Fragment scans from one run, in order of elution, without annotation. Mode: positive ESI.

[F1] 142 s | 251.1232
{{137.099, 18} {150.999, 11} {177.068, 12} {183.078, 13} {189.093, 11} {190.055, 9} {192.071, 12} {198.127, 15} {219.060, 11} {227.060, 14} {233.060, 11} {235.100, 15} {248.042, 16} {251.125, 100}}

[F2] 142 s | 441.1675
{{115.054, 61} {120.086, 71} {143.109, 60} {167.033, 58} {195.053, 60} {263.126, 65} {267.079, 100} {273.053, 60} {279.127, 61} {307.221, 69} {369.249, 84} {379.211, 66} {380.999, 66} {413.025, 61}}

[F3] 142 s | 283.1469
{{127.046, 44} {135.098, 64} {175.114, 46} {192.063, 47} {199.171, 53} {208.965, 46} {221.076, 44} {238.235, 45} {239.046, 47} {240.140, 54} {244.240, 100} {281.139, 99} {281.170, 48} {283.150, 73}}

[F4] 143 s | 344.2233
{{129.883, 40} {132.103, 34} {142.092, 33} {142.990, 37} {177.114, 34} {182.955, 43} {187.109, 35} {194.073, 34} {203.766, 32} {225.115, 33} {283.182, 36} {284.280, 34} {302.112, 32} {327.202, 100}}

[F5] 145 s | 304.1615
{{88.037, 49} {132.055, 48} {158.121, 38} {193.068, 50} {205.095, 46} {215.073, 64} {240.970, 46} {243.131, 61} {245.081, 76} {270.727, 61} {285.278, 100} {286.182, 57} {287.143, 76} {289.122, 44}}

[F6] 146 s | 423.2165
{{126.900, 16} {178.982, 16} {197.078, 16} {201.127, 15} {205.799, 15} {267.105, 15} {341.208, 17} {349.112, 15} {361.115, 15} {364.979, 20} {371.037, 15} {377.756, 15} {379.994, 15} {423.222, 100}}

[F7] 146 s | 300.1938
{{102.097, 66} {123.118, 63} {137.141, 71} {193.137, 60} {234.177, 72} {235.033, 63} {239.241, 59} {241.032, 70} {241.112, 71} {254.061, 57} {257.250, 100} {258.255, 68} {266.981, 60} {283.183, 57}}

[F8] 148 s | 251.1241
{{95.063, 11} {117.018, 10} {120.081, 9} {145.872, 12} {179.142, 9} {189.017, 11} {193.996, 12} {201.046, 10} {206.011, 9} {217.106, 11} {219.998, 14} {232.084, 10} {235.094, 11} {251.127, 100}}

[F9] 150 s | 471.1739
{{118.838, 21} {123.048, 22} {195.073, 23} {197.244, 28} {232.190, 22} {234.086, 26} {259.083, 40} {265.151, 21} {446.143, 21} {468.004, 33} {468.231, 22} {469.165, 33} {469.385, 28} {471.177, 100}}

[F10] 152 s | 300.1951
{{149.093, 41} {163.964, 40} {181.081, 35} {205.198, 34} {226.228, 43} {229.873, 34} {234.183, 34} {234.985, 40} {239.127, 34} {239.236, 60} {257.246, 53} {258.250, 94} {263.233, 43} {300.197, 100}}

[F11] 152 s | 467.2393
{{148.051, 79} {155.101, 81} {185.071, 90} {211.068, 86} {216.187, 88} {244.091, 100} {263.130, 84} {264.019, 83} {268.079, 93} {283.172, 86} {287.150, 86} {304.959, 81} {367.203, 84} {395.061, 86}}

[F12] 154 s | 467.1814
{{180.990, 100} {181.044, 72} {223.118, 91} {302.141, 89} {371.115, 72} {374.123, 75} {377.197, 75} {391.073, 89} {395.409, 89} {400.996, 91} {432.340, 98} {448.240, 75} {461.981, 81} {464.679, 75}}

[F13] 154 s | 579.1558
{{104.090, 100} {120.082, 83} {126.057, 75} {199.976, 97} {209.038, 81} {247.135, 83} {277.117, 75} {293.096, 90} {295.143, 85} {412.070, 83} {435.208, 97} {542.945, 75} {577.192, 75} {577.229, 83}}

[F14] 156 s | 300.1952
{{102.098, 40} {103.098, 38} {105.034, 25} {123.123, 23} {145.048, 25} {177.193, 21} {193.140, 45} {204.079, 30} {216.125, 24} {239.244, 30} {257.246, 47} {258.252, 40} {289.083, 31} {300.199, 100}}

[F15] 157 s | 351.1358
{{111.019, 70} {112.088, 98} {116.075, 100} {181.023, 83} {201.123, 70} {215.101, 83} {220.271, 81} {249.117, 51} {251.159, 59} {281.170, 68} {289.150, 87} {293.137, 83} {302.324, 72} {349.285, 51}}

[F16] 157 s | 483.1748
{{116.853, 10} {185.131, 9} {219.014, 8} {239.041, 8} {243.008, 10} {251.083, 10} {283.151, 8} {315.115, 12} {333.717, 8} {429.189, 8} {433.160, 8} {480.006, 9} {481.293, 9} {483.182, 100}}

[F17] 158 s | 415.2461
{{115.030, 38} {124.001, 37} {177.115, 100} {178.118, 39} {221.137, 64} {244.851, 39} {283.178, 41} {283.198, 54} {287.870, 47} {298.146, 43} {328.016, 39} {333.136, 54} {354.096, 40} {371.230, 40}}

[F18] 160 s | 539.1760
{{79.933, 82} {120.082, 73} {163.075, 68} {190.935, 74} {269.000, 100} {279.112, 74} {299.037, 77} {314.126, 65} {351.099, 68} {430.114, 70} {448.001, 86} {489.486, 83} {498.483, 70} {499.595, 88}}

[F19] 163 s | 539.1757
{{163.075, 49} {181.053, 100} {212.082, 53} {228.916, 67} {234.882, 45} {258.107, 45} {267.168, 47} {297.147, 52} {305.089, 52} {343.103, 52} {379.159, 49} {478.138, 47} {480.482, 48} {493.144, 49}}

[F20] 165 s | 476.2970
{{133.093, 11} {135.096, 11} {177.120, 13} {233.085, 11} {265.160, 13} {266.167, 12} {271.118, 12} {309.197, 16} {329.098, 13} {409.070, 12} {413.279, 13} {415.142, 13} {459.277, 100} {460.276, 22}}

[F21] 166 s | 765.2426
{{116.075, 26} {116.121, 34} {227.104, 29} {249.104, 25} {304.102, 26} {379.012, 32} {459.141, 26} {472.022, 26} {674.123, 26} {708.686, 26} {759.696, 28} {762.391, 32} {763.359, 34} {765.252, 100}}

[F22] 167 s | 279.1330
{{128.065, 38} {129.073, 41} {156.092, 37} {168.930, 40} {175.010, 44} {219.064, 45} {223.070, 38} {225.094, 58} {225.218, 47} {233.135, 38} {237.094, 80} {239.042, 42} {249.082, 44} {279.131, 100}}

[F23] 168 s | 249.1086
{{115.055, 57} {129.071, 54} {141.101, 58} {155.059, 52} {156.062, 49} {157.063, 51} {160.135, 57} {188.078, 100} {189.088, 51} {204.077, 53} {219.099, 49} {221.125, 58} {231.103, 56} {231.137, 54}}

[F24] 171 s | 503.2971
{{133.088, 87} {177.112, 56} {300.970, 52} {309.191, 36} {367.151, 46} {372.220, 36} {378.272, 36} {415.253, 52} {429.164, 38} {442.309, 38} {446.964, 46} {447.768, 44} {459.283, 72} {503.304, 100}}

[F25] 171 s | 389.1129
{{117.113, 80} {123.050, 100} {136.116, 67} {149.026, 82} {149.070, 75} {173.077, 67} {195.068, 67} {225.033, 72} {227.163, 80} {283.129, 78} {304.919, 72} {313.170, 73} {348.040, 78} {379.174, 72}}

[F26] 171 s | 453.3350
{{105.073, 39} {140.065, 42} {166.061, 48} {166.092, 56} {181.056, 100} {209.082, 45} {210.096, 69} {227.091, 64} {239.081, 39} {319.110, 39} {333.182, 50} {333.975, 42} {358.102, 40} {423.202, 55}}

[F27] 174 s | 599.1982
{{205.053, 97} {221.081, 86} {227.107, 100} {254.145, 78} {267.119, 88} {283.146, 81} {344.150, 78} {424.126, 84} {499.056, 78} {526.500, 84} {553.690, 81} {567.163, 88} {571.212, 95} {577.196, 88}}

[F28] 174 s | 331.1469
{{151.078, 59} {165.073, 49} {181.047, 46} {191.103, 44} {209.064, 51} {227.104, 71} {255.100, 78} {266.073, 54} {285.114, 100} {286.076, 54} {287.128, 71} {293.222, 50} {313.135, 46} {329.228, 73}}

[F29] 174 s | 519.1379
{{135.048, 100} {140.999, 65} {169.090, 75} {176.120, 75} {181.051, 81} {182.052, 71} {219.135, 89} {343.106, 70} {395.232, 67} {425.257, 67} {443.236, 83} {460.178, 76} {481.136, 73} {508.009, 73}}

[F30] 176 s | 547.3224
{{133.087, 61} {177.113, 100} {178.114, 47} {219.117, 36} {221.141, 69} {291.164, 39} {397.224, 55} {412.236, 36} {441.260, 37} {503.132, 36} {505.120, 51} {527.008, 40} {527.523, 41} {545.202, 53}}

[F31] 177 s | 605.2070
{{166.092, 33} {181.050, 25} {191.070, 26} {267.158, 25} {300.159, 33} {393.106, 25} {409.199, 28} {494.797, 31} {505.755, 28} {509.153, 25} {515.345, 26} {587.330, 42} {588.611, 34} {605.212, 100}}

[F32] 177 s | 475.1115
{{172.121, 41} {191.043, 39} {225.075, 41} {279.128, 34} {293.140, 36} {303.031, 38} {320.110, 41} {339.243, 39} {355.148, 45} {460.221, 38} {464.448, 36} {469.186, 39} {473.207, 44} {475.117, 100}}

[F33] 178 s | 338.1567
{{133.087, 13} {134.069, 17} {141.982, 15} {193.094, 13} {205.124, 12} {208.084, 13} {217.101, 13} {239.257, 14} {279.128, 16} {281.137, 24} {296.098, 19} {296.235, 15} {327.166, 25} {338.161, 100}}

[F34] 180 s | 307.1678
{{107.063, 74} {166.089, 86} {177.117, 100} {218.864, 68} {231.055, 76} {232.154, 76} {266.109, 64} {267.051, 68} {277.044, 74} {281.070, 88} {287.147, 82} {289.222, 79} {294.983, 82} {305.139, 70}}

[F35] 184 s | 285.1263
{{109.107, 100} {111.082, 73} {115.057, 89} {117.070, 82} {139.108, 91} {143.813, 75} {181.060, 82} {205.127, 73} {206.071, 91} {221.063, 87} {221.151, 79} {248.200, 79} {260.972, 77} {283.127, 73}}

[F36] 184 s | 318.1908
{{81.050, 50} {97.033, 40} {102.070, 50} {122.028, 49} {133.087, 68} {146.097, 94} {155.102, 39} {177.112, 100} {199.126, 40} {221.151, 48} {224.091, 44} {267.198, 49} {296.194, 44} {297.099, 47}}

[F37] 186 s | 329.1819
{{107.056, 36} {142.081, 34} {166.092, 33} {211.080, 37} {251.197, 32} {258.105, 34} {267.165, 48} {282.098, 35} {290.244, 33} {296.081, 42} {308.078, 32} {311.128, 100} {318.197, 35} {327.130, 52}}

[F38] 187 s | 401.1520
{{190.081, 41} {203.088, 26} {205.092, 44} {217.086, 43} {247.092, 35} {327.094, 29} {331.112, 33} {339.125, 32} {351.124, 35} {357.116, 29} {372.157, 32} {378.163, 35} {383.147, 100} {383.331, 28}}

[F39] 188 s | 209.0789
{{93.093, 13} {104.059, 19} {106.083, 17} {131.052, 15} {134.039, 19} {147.043, 14} {149.058, 28} {151.039, 13} {168.077, 13} {170.012, 16} {175.080, 15} {177.058, 32} {181.087, 16} {209.082, 100}}

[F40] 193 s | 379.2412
{{137.062, 36} {210.117, 27} {211.097, 28} {232.084, 32} {243.150, 37} {287.045, 31} {295.204, 30} {359.103, 33} {362.215, 97} {370.722, 30} {370.746, 91} {373.213, 100} {373.714, 33} {379.243, 35}}

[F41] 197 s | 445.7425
{{93.947, 41} {133.087, 41} {252.121, 42} {265.122, 43} {298.179, 42} {402.124, 43} {406.242, 70} {406.751, 44} {407.260, 41} {414.762, 100} {415.262, 85} {417.239, 99} {417.735, 90} {418.280, 57}}

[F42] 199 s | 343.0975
{{112.050, 26} {137.067, 32} {154.942, 36} {163.075, 65} {181.053, 100} {181.071, 31} {253.929, 27} {260.114, 34} {274.199, 43} {303.082, 29} {325.093, 42} {327.190, 27} {329.256, 28} {341.228, 28}}

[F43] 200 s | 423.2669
{{151.100, 44} {221.151, 44} {276.157, 41} {353.103, 44} {353.724, 42} {367.260, 40} {395.136, 44} {402.867, 52} {414.764, 42} {415.262, 41} {417.240, 100} {417.736, 45} {421.238, 40} {421.333, 40}}

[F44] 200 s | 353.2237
{{105.077, 55} {115.055, 51} {131.086, 52} {152.977, 62} {219.076, 55} {270.070, 52} {277.080, 52} {279.128, 45} {292.176, 61} {309.157, 71} {324.041, 69} {333.160, 52} {351.179, 100} {351.219, 73}}

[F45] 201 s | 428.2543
{{103.057, 13} {133.088, 55} {155.100, 23} {177.115, 52} {195.128, 17} {199.125, 63} {221.139, 36} {243.152, 40} {265.163, 26} {309.185, 22} {353.218, 22} {384.238, 17} {425.749, 18} {428.261, 100}}

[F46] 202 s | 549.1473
{{112.996, 79} {167.078, 100} {247.098, 76} {292.037, 78} {365.136, 81} {365.197, 76} {365.223, 88} {384.239, 76} {504.100, 98} {508.981, 76} {527.019, 79} {528.011, 95} {535.698, 91} {547.144, 79}}

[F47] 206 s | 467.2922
{{177.114, 44} {183.106, 30} {282.028, 30} {284.144, 38} {423.686, 37} {446.703, 32} {447.237, 30} {450.275, 31} {450.893, 36} {458.786, 92} {459.286, 48} {461.267, 76} {461.763, 100} {465.241, 41}}

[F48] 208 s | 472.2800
{{133.086, 67} {135.122, 56} {199.127, 78} {221.141, 73} {243.148, 98} {265.166, 100} {379.112, 58} {422.169, 58} {428.126, 50} {459.265, 58} {461.271, 52} {466.917, 51} {469.201, 56} {470.309, 55}}

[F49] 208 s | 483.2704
{{111.080, 48} {133.086, 40} {177.115, 88} {182.969, 40} {224.073, 40} {254.139, 41} {286.113, 68} {414.655, 40} {428.270, 43} {441.132, 45} {462.156, 40} {472.297, 42} {481.286, 59} {483.271, 100}}

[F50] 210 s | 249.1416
{{98.099, 19} {103.035, 24} {113.967, 23} {128.899, 26} {131.093, 26} {190.993, 21} {203.069, 23} {204.080, 21} {205.096, 31} {206.131, 31} {213.132, 19} {225.090, 25} {247.148, 28} {249.145, 100}}

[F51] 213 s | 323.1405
{{83.111, 43} {115.061, 41} {153.095, 46} {164.118, 37} {176.876, 39} {186.939, 37} {227.055, 46} {243.849, 41} {245.995, 40} {261.017, 56} {265.247, 39} {266.131, 50} {285.275, 100} {292.942, 44}}

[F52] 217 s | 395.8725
{{124.089, 30} {133.088, 100} {155.099, 26} {166.097, 32} {177.115, 74} {188.109, 27} {199.123, 64} {221.139, 46} {243.149, 44} {257.825, 27} {265.163, 34} {279.844, 26} {389.241, 28} {394.204, 27}}

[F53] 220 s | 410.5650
{{155.100, 57} {177.111, 95} {199.123, 50} {207.786, 51} {213.795, 64} {221.140, 95} {244.154, 51} {251.150, 50} {254.141, 87} {258.148, 52} {265.170, 100} {335.074, 50} {393.473, 64} {408.909, 55}}

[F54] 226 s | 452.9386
{{124.081, 31} {133.089, 53} {155.103, 27} {177.114, 58} {188.105, 60} {199.125, 36} {221.140, 53} {243.149, 34} {265.163, 100} {276.151, 26} {287.166, 31} {309.191, 24} {397.249, 25} {451.264, 47}}

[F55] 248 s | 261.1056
{{89.047, 68} {99.055, 87} {153.971, 46} {161.101, 74} {166.980, 59} {167.106, 57} {171.104, 53} {197.152, 71} {208.096, 74} {225.159, 51} {229.823, 100} {241.120, 60} {259.073, 50} {259.169, 49}}

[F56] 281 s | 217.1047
{{102.093, 21} {129.025, 31} {172.114, 24} {175.994, 14} {179.139, 24} {183.073, 35} {186.223, 28} {188.976, 25} {199.983, 26} {201.093, 15} {215.058, 25} {215.123, 22} {215.245, 22} {217.107, 100}}

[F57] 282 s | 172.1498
{{88.990, 100} {114.062, 59} {129.983, 71} {135.123, 90} {170.165, 53}}

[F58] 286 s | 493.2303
{{103.077, 56} {133.090, 73} {137.004, 60} {178.113, 53} {221.146, 52} {276.795, 51} {280.818, 52} {295.138, 56} {300.191, 52} {375.219, 54} {447.206, 55} {449.777, 61} {482.256, 56} {491.255, 100}}

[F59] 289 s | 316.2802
{{98.987, 81} {127.111, 69} {127.999, 79} {161.019, 100} {166.078, 62} {191.115, 60} {198.963, 67} {214.143, 57} {217.080, 64} {227.102, 81} {260.155, 91} {280.261, 79} {301.210, 72} {314.220, 76}}

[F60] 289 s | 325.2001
{{131.088, 24} {195.178, 22} {197.157, 25} {205.993, 25} {208.092, 27} {224.099, 34} {229.206, 22} {255.131, 20} {260.955, 35} {267.271, 51} {281.189, 28} {285.278, 100} {286.278, 40} {309.202, 22}}

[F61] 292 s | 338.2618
{{112.996, 8} {122.107, 8} {142.083, 8} {151.112, 7} {209.153, 12} {244.999, 6} {247.989, 10} {266.114, 11} {271.166, 11} {277.176, 10} {281.062, 7} {303.199, 9} {310.873, 9} {338.265, 100}}

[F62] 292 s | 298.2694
{{95.052, 26} {125.009, 39} {175.117, 25} {187.012, 24} {197.210, 26} {207.100, 29} {217.106, 30} {238.853, 28} {243.088, 24} {255.150, 28} {257.251, 27} {260.152, 26} {278.243, 27} {280.263, 100}}

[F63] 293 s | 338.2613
{{158.024, 15} {176.042, 18} {198.114, 17} {201.859, 14} {257.074, 14} {277.212, 13} {283.198, 12} {301.110, 14} {320.187, 14} {321.166, 13} {332.931, 13} {335.262, 13} {336.221, 12} {338.266, 100}}

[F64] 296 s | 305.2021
{{131.013, 79} {159.023, 81} {167.113, 69} {175.043, 60} {191.110, 82} {209.052, 74} {213.966, 56} {241.078, 64} {243.106, 100} {247.967, 60} {263.097, 98} {275.895, 85} {285.271, 71} {303.251, 73}}

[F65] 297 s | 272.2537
{{100.079, 33} {135.117, 35} {138.967, 41} {158.121, 30} {158.958, 31} {174.170, 28} {183.092, 26} {224.236, 30} {229.206, 32} {236.237, 28} {254.246, 100} {254.272, 28} {255.254, 28} {272.257, 30}}

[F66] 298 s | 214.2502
{{105.044, 65} {117.156, 47} {130.994, 58} {152.038, 68} {159.001, 68} {175.098, 54} {178.977, 98} {193.074, 100} {193.099, 89} {196.986, 56} {197.012, 77} {198.116, 81} {198.957, 61} {214.251, 72}}

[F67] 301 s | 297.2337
{{151.112, 33} {221.228, 31} {231.166, 31} {239.093, 32} {240.239, 40} {253.193, 35} {256.264, 25} {257.246, 100} {271.966, 30} {279.189, 32} {279.224, 34} {280.235, 25} {286.142, 25} {290.152, 27}}

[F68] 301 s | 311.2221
{{100.995, 74} {108.148, 69} {151.078, 74} {161.098, 77} {163.119, 75} {189.055, 100} {252.235, 90} {275.200, 77} {282.114, 92} {295.225, 67} {303.081, 84} {309.130, 69} {309.167, 84} {309.234, 67}}

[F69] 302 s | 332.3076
{{130.056, 77} {136.006, 89} {240.106, 71} {243.016, 70} {270.277, 70} {273.024, 84} {276.070, 55} {289.163, 100} {300.144, 86} {313.200, 59} {314.141, 64} {314.212, 100} {316.279, 75} {330.285, 64}}

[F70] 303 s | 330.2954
{{109.062, 47} {109.108, 43} {121.093, 56} {129.064, 49} {147.075, 56} {169.146, 63} {264.266, 45} {276.044, 48} {286.280, 45} {294.279, 100} {295.282, 47} {300.165, 58} {312.286, 46} {328.195, 48}}

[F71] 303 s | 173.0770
{{103.051, 11} {130.092, 15} {132.010, 15} {141.905, 7} {164.089, 10} {164.211, 10} {171.002, 19} {171.038, 12} {173.080, 100}}

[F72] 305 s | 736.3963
{{200.042, 65} {234.140, 67} {248.830, 56} {261.145, 65} {288.128, 57} {303.109, 54} {347.145, 54} {355.203, 57} {519.349, 73} {534.946, 63} {700.569, 100} {705.936, 75} {727.533, 75} {733.400, 75}}

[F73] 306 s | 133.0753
{{76.902, 14} {98.099, 17} {104.055, 12} {113.968, 31} {116.109, 12} {117.937, 12} {124.067, 10} {131.062, 15} {133.078, 100}}

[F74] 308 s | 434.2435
{{102.100, 98} {123.041, 95} {221.930, 76} {261.123, 100} {293.108, 86} {312.170, 85} {354.266, 80} {373.175, 86} {377.246, 85} {389.794, 86} {403.138, 76} {415.205, 69} {418.264, 85} {432.324, 69}}

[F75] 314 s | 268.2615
{{129.994, 16} {133.031, 18} {146.994, 20} {150.938, 16} {177.004, 19} {181.123, 23} {187.054, 10} {197.111, 10} {233.847, 21} {247.074, 22} {248.120, 21} {251.236, 20} {266.233, 10} {268.262, 100}}

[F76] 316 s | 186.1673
{{125.986, 16} {142.125, 33} {143.128, 16} {144.103, 15} {144.995, 18} {147.950, 22} {150.915, 23} {163.118, 20} {167.076, 18} {167.148, 17} {170.012, 18} {172.087, 17} {184.102, 15} {186.168, 100}}

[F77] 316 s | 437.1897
{{199.110, 26} {259.099, 29} {313.205, 23} {347.220, 22} {350.167, 33} {393.346, 28} {399.245, 29} {404.846, 30} {410.286, 28} {417.231, 33} {425.240, 31} {427.002, 38} {435.267, 47} {437.193, 100}}

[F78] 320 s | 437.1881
{{119.086, 8} {135.000, 7} {287.917, 8} {309.200, 6} {311.282, 7} {316.118, 7} {336.668, 8} {346.802, 7} {374.181, 7} {389.700, 8} {397.101, 7} {410.387, 8} {431.215, 7} {437.192, 100}}

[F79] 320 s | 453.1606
{{149.095, 89} {155.035, 68} {168.192, 92} {181.107, 51} {212.932, 71} {304.873, 75} {345.121, 100} {364.186, 52} {393.224, 52} {423.142, 58} {426.172, 85} {433.284, 77} {435.337, 54} {438.219, 82}}

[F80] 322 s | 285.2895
{{131.107, 69} {157.123, 74} {169.197, 62} {177.168, 79} {191.029, 83} {194.000, 71} {199.043, 67} {221.040, 66} {243.235, 100} {249.202, 100} {275.058, 60} {280.214, 66} {283.176, 67} {283.260, 66}}

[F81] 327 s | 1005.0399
{{237.111, 26} {290.140, 31} {409.331, 24} {430.179, 24} {597.526, 27} {799.488, 30} {842.405, 25} {851.183, 25} {858.730, 25} {883.390, 25} {926.365, 25} {943.996, 100} {944.989, 51} {973.500, 25}}

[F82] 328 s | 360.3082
{{132.102, 7} {133.106, 6} {255.237, 11} {267.269, 7} {273.108, 8} {274.105, 7} {283.893, 7} {287.738, 7} {312.189, 7} {325.200, 7} {332.206, 7} {349.773, 9} {358.234, 7} {360.311, 100}}

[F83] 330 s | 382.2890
{{126.900, 70} {133.150, 66} {152.116, 55} {189.043, 58} {192.137, 55} {193.120, 60} {276.879, 74} {291.114, 56} {304.919, 71} {309.288, 62} {318.205, 67} {321.244, 66} {322.279, 56} {380.277, 100}}

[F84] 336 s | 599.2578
{{142.940, 29} {217.135, 22} {221.138, 23} {232.122, 28} {245.188, 21} {255.178, 24} {275.101, 21} {311.125, 39} {315.220, 26} {337.267, 34} {451.262, 25} {453.221, 25} {554.505, 22} {599.262, 100}}

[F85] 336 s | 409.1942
{{127.077, 12} {154.929, 11} {242.166, 13} {271.148, 11} {279.159, 13} {307.217, 12} {318.113, 13} {322.054, 12} {344.139, 12} {388.284, 12} {389.191, 18} {406.330, 12} {407.382, 12} {409.197, 100}}

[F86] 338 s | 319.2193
{{188.128, 49} {212.115, 83} {219.059, 52} {222.094, 64} {233.090, 52} {245.067, 44} {258.286, 48} {299.171, 47} {301.209, 43} {316.325, 53} {317.109, 48} {317.212, 36} {317.331, 100}}

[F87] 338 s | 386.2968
{{136.924, 32} {154.929, 24} {159.083, 50} {211.206, 25} {245.045, 23} {305.105, 28} {306.115, 31} {323.119, 23} {346.010, 24} {369.278, 100} {369.316, 65} {370.281, 30} {371.236, 37} {386.303, 33}}

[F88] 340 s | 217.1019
{{155.065, 2} {177.022, 3} {177.923, 4} {192.998, 11} {215.078, 6} {217.104, 100}}

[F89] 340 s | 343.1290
{{80.057, 37} {92.060, 25} {120.952, 25} {148.842, 31} {153.202, 25} {248.832, 27} {255.079, 29} {255.234, 100} {256.237, 46} {295.137, 35} {323.327, 33} {341.222, 28} {341.271, 31} {343.125, 37}}

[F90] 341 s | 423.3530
{{205.156, 10} {206.870, 10} {221.200, 11} {293.973, 10} {320.294, 100} {321.298, 25} {326.170, 13} {343.129, 11} {384.166, 10} {389.658, 12} {393.079, 11} {393.185, 12} {421.254, 17} {423.356, 36}}

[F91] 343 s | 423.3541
{{132.096, 18} {163.144, 19} {257.229, 17} {260.893, 24} {290.208, 19} {320.295, 100} {321.297, 34} {335.993, 19} {345.152, 18} {346.988, 17} {361.178, 21} {383.251, 18} {408.383, 17} {423.354, 78}}

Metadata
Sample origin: Homo sapiens
Instrument: maXis
This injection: extract: ethanol-water (1:1); material: skin swab; method: electrospray ionization (positive), C18 reverse phase, maXis Impact; clinical group: healthy
Dataset: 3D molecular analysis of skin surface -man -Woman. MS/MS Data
